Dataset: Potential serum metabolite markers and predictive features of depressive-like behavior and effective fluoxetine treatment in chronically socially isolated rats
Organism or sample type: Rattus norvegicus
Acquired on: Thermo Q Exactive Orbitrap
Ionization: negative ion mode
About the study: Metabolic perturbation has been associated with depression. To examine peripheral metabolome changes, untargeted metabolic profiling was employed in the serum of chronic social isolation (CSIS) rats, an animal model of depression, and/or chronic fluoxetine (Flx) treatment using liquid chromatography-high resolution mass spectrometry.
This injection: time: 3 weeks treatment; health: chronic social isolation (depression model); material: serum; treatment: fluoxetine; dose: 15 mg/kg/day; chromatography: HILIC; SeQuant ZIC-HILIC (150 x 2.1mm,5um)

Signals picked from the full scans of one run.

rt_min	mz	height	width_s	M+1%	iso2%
0.14	180.8796	2.0e4	20	-	-
0.26	91.0043	2.7e5	21	-	-
0.43	90.0285	2.4e5	18	-	-
0.49	89.0287	4.5e4	14	-	-
0.61	89.0032	1.3e4	29	-	-
0.67	89.0478	1.8e4	14	-	-
0.84	294.1822	4.2e5	13	-	-
0.84	381.2313	2.8e5	13	-	-
0.95	475.3064	4.9e5	13	-	-
0.95	267.1600	4.0e5	10	-	-
0.95	110.9770	3.5e5	13	-	-
0.95	162.9834	2.2e5	20	-	-
0.95	283.1549	2.1e5	10	-	-
0.95	121.0108	1.8e5	20	-	-
0.95	79.9566	1.7e5	13	-	-
0.95	141.0169	6.9e4	17	-	-
0.95	89.0169	1.7e4	31	-	-
1.01	132.8691	5.2e5	17	-	-
1.01	138.0209	4.6e5	20	-	-
1.01	121.0308	3.4e5	13	-	-
1.01	134.8661	3.4e5	14	-	-
1.01	167.0722	3.3e5	17	-	-
1.01	115.0414	3.3e5	20	-	-
1.01	143.0725	3.0e5	17	-	-
1.01	187.1347	2.4e5	10	-	-
1.01	477.3226	2.1e5	24	-	-
1.01	255.1602	2.0e5	17	-	-
1.01	231.9319	1.9e5	10	-	-
1.01	158.0833	1.9e5	20	-	-
1.01	389.2696	1.8e5	17	-	-
1.01	183.1034	1.6e5	17	-	-
1.01	171.1036	1.6e5	24	-	-
1.01	377.1995	1.5e5	10	-	-
1.01	83.0254	1.3e5	17	-	-
1.01	283.1914	1.3e5	17	-	-
1.01	161.0464	1.2e5	13	-	-
1.01	141.0933	1.0e5	14	-	-
1.01	123.0829	9.4e4	17	-	-
1.01	281.1758	9.0e4	17	-	-
1.01	329.1605	8.1e4	13	-	-
1.01	152.0364	8.1e4	10	-	-
1.01	155.0726	7.9e4	24	-	-
1.01	194.0829	7.5e4	20	-	-
1.01	198.0237	5.7e4	20	-	-
1.07	87.0093	4.8e5	17	-	-
1.07	885.5503	4.2e5	10	-	-
1.07	103.0411	3.9e5	17	-	-
1.07	116.9085	2.9e5	14	-	-
1.07	126.9372	2.9e5	17	-	-
1.07	66.0097	2.8e5	10	-	-
1.07	118.9054	2.6e5	17	-	-
1.07	291.0662	2.4e5	14	-	-
1.07	175.0620	2.1e5	10	-	-
1.07	128.9343	1.8e5	17	-	-
1.07	75.0089	1.7e5	14	-	-
1.07	135.9721	1.1e5	14	-	-
1.12	96.0099	2.8e5	10	-	-
1.12	146.9671	1.6e5	17	-	-
1.12	116.9299	1.6e5	34	-	-
1.12	372.0699	1.2e5	21	-	-
1.12	342.1708	1.1e5	20	-	-
1.12	166.0154	9.5e4	20	-	-
1.12	119.9483	5.3e4	10	-	-
1.12	135.8959	4.6e4	10	-	-
1.12	254.0800	3.5e4	14	-	-
1.12	340.1586	2.0e4	17	-	-
1.12	204.1245	1.9e4	14	-	-
1.12	209.0672	1.6e4	24	-	-
1.12	161.9146	1.3e4	14	-	-
1.18	311.2228	5.2e5	14	-	-
1.18	141.1297	4.4e5	10	-	-
1.18	218.1037	2.5e5	24	-	-
1.18	256.0650	9.9e4	14	-	-
1.18	61.9898	1.7e4	14	-	-
1.24	187.1346	3.7e5	14	-	-
1.24	157.0879	3.5e5	10	-	-
1.24	281.0122	2.3e5	14	-	-
1.24	398.2181	2.2e5	10	-	-
1.24	181.0879	2.0e5	10	-	-
1.24	371.1992	1.8e5	10	-	-
1.24	185.0826	1.5e5	14	-	-
1.30	159.1036	4.0e5	14	-	-
1.30	451.2696	2.8e5	14	-	-
1.30	299.2588	1.6e5	17	-	-
1.30	171.0672	1.4e5	14	-	-
1.30	179.0721	1.4e5	14	-	-
1.30	215.1294	1.3e5	17	-	-
1.30	227.1295	9.5e4	10	-	-
1.30	125.9301	7.1e4	17	-	-
1.30	441.2407	6.8e4	14	-	-
1.30	140.9875	2.4e4	14	-	-
1.30	208.0652	2.3e4	14	-	-
1.30	454.2079	2.3e4	21	-	-
1.30	154.0157	2.0e4	21	-	-
1.30	118.0173	1.5e4	21	-	-
1.30	126.9063	1.5e4	14	-	-
1.30	82.0302	1.4e4	21	-	-
1.35	143.0723	5.1e5	10	-	-
1.35	427.2617	3.3e5	10	-	-
1.35	201.1137	2.8e5	14	-	-
